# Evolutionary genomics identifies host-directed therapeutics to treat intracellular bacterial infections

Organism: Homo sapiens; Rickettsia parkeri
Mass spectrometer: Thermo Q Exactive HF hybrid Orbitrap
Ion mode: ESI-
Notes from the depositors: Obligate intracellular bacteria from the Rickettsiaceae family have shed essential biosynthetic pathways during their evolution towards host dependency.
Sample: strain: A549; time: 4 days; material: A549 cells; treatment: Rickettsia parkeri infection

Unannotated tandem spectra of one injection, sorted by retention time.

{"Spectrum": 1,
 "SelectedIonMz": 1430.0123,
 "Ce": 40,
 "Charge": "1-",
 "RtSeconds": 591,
 "mz": [152.9947,253.2171,255.2326,281.2484,283.2641,391.2248,417.2409,673.4822,699.4978,1430.0105],
 "intensity": [50,9,48,100,10,9,15,30,30,90]}

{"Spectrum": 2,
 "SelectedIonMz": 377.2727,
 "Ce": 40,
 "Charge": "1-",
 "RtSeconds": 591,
 "mz": [78.0464,78.9584,90.0648,158.0117,244.1705,280.1976,301.7829,367.6917],
 "intensity": [48,46,48,50,46,51,100,51]}

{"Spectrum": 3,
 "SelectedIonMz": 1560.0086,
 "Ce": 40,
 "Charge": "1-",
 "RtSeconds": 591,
 "mz": [152.9949,254.9434,281.2485,301.7885,310.9691,417.2430,429.7486,774.1699,857.4773,1478.0087],
 "intensity": [21,6,98,6,4,5,4,4,5,100]}

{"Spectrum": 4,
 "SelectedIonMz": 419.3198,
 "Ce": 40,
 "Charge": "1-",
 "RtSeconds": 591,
 "mz": [59.0125,161.9971,162.0121,162.0838,213.1384],
 "intensity": [100,40,44,35,38]}

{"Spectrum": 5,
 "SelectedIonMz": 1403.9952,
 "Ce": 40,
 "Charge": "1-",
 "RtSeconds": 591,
 "mz": [152.9950,255.2328,281.2488,301.7994,391.2253,417.2397,673.4819,729.5102,809.4757,1403.9932],
 "intensity": [43,92,44,5,22,6,72,5,8,100]}

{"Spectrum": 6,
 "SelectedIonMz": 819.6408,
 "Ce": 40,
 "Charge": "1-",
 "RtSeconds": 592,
 "mz": [136.1530,175.8800,301.7976,368.0132,478.0996,627.5204,673.1200,759.6193],
 "intensity": [14,14,22,15,14,100,14,43]}

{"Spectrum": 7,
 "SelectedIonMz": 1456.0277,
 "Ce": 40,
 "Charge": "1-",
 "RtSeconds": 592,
 "mz": [152.9948,281.2485,417.2411,435.2512,699.4974,755.5242,835.4919,1456.0262],
 "intensity": [33,100,16,3,39,4,4,64]}

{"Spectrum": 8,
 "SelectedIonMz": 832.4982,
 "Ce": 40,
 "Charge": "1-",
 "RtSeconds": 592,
 "mz": [118.9244,167.1516,304.8563,345.7353,507.5150,700.5495,751.1144,832.4998],
 "intensity": [18,19,21,17,100,20,22,47]}

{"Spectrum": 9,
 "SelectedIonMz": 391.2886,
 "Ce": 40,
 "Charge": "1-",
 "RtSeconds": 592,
 "mz": [59.0125],
 "intensity": [100]}

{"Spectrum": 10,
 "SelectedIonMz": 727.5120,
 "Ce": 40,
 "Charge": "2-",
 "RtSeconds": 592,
 "mz": [152.9952,281.2484,282.2520,301.8067,417.2403,418.2444],
 "intensity": [11,100,22,3,14,6]}

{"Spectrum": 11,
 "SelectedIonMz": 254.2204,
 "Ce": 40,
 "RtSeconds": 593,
 "mz": [61.4303,75.6721,90.7344,107.7585,116.4577,177.3980,201.1823,254.2208],
 "intensity": [6,7,6,6,6,6,6,100]}

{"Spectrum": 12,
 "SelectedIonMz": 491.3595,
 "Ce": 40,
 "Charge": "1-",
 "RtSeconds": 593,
 "mz": [55.9117,89.0230,119.1290,163.9328,301.7805,428.5043],
 "intensity": [42,50,58,59,100,54]}

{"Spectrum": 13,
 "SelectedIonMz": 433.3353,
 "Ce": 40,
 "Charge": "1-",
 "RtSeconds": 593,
 "mz": [59.0125,149.8807,186.0264,264.2272,301.7806,348.2075],
 "intensity": [100,14,14,13,17,16]}

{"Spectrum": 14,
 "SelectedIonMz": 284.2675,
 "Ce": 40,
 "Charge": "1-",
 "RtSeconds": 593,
 "mz": [153.9553,165.9143,167.0401,284.2674],
 "intensity": [5,4,5,100]}

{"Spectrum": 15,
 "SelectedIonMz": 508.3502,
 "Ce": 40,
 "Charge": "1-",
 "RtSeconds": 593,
 "mz": [59.0125,61.9872,129.8354,187.1274,301.7940,451.3705],
 "intensity": [68,100,32,37,65,33]}

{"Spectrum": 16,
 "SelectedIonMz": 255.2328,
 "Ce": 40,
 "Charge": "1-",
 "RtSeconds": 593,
 "mz": [59.9264,255.2328],
 "intensity": [1,100]}

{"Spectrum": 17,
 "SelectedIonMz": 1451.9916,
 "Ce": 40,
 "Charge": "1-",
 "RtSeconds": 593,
 "mz": [152.9948,214.9518,253.2179,255.2323,281.2485,283.2638,301.7874,831.4615,1451.9928],
 "intensity": [30,4,7,29,67,9,20,4,100]}

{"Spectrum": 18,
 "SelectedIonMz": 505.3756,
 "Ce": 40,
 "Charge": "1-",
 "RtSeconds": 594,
 "mz": [59.0125,301.8000,445.3532],
 "intensity": [100,3,9]}

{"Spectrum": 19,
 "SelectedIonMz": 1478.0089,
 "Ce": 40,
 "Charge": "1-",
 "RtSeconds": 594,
 "mz": [152.9948,254.9444,281.2486,417.2425,857.4736,1478.0078],
 "intensity": [20,5,85,3,10,100]}

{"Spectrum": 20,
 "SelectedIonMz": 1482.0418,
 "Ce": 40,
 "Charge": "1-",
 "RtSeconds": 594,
 "mz": [152.9948,279.2328,281.2485,307.2647,309.2806,417.2423,697.4787,699.4958,725.5133,1482.0381],
 "intensity": [56,8,95,28,8,15,6,26,28,100]}

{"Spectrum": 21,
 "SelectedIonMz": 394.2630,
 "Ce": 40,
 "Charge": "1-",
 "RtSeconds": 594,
 "mz": [59.0125,61.9870,76.1093,87.8812,301.7762,301.8075,334.6516],
 "intensity": [32,100,17,18,24,19,21]}

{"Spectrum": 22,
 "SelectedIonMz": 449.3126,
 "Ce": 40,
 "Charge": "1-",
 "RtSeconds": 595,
 "mz": [61.9868,114.8543,152.0598,301.7704,301.8120],
 "intensity": [41,34,38,100,88]}

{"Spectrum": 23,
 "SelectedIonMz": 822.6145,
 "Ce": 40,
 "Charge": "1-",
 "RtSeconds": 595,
 "mz": [61.9870,145.0087,301.7752,301.8089,332.2437],
 "intensity": [100,3,5,5,3]}

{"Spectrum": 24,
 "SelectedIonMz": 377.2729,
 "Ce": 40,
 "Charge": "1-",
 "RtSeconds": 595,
 "mz": [85.1009,104.8685,139.9729,301.7715,301.8145],
 "intensity": [20,22,22,100,74]}

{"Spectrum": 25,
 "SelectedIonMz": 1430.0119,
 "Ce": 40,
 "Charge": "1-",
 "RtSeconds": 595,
 "mz": [152.9949,253.2175,255.2333,281.2488,283.2627,391.2257,417.2445,673.4801,699.4970,1430.0079],
 "intensity": [51,11,44,100,12,8,14,27,28,85]}

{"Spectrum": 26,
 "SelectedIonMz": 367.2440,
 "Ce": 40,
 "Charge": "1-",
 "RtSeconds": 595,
 "mz": [123.1344,300.0438,301.7934],
 "intensity": [71,82,100]}

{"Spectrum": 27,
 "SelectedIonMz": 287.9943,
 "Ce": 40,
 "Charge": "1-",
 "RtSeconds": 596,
 "mz": [59.0125,115.9200,172.9466,227.9728],
 "intensity": [100,5,5,5]}

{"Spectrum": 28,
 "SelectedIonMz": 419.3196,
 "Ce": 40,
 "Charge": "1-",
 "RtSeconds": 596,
 "mz": [56.7815,59.0126,65.5830,163.2846,295.7658,301.7942],
 "intensity": [26,100,28,29,29,64]}

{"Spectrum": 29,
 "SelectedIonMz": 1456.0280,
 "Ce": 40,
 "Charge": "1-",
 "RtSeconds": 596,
 "mz": [152.9948,281.2485,417.2414,435.2520,699.4980,835.4968,1456.0270],
 "intensity": [34,100,13,4,40,3,65]}

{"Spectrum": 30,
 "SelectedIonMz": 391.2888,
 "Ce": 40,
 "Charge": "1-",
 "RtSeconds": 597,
 "mz": [59.0125],
 "intensity": [100]}
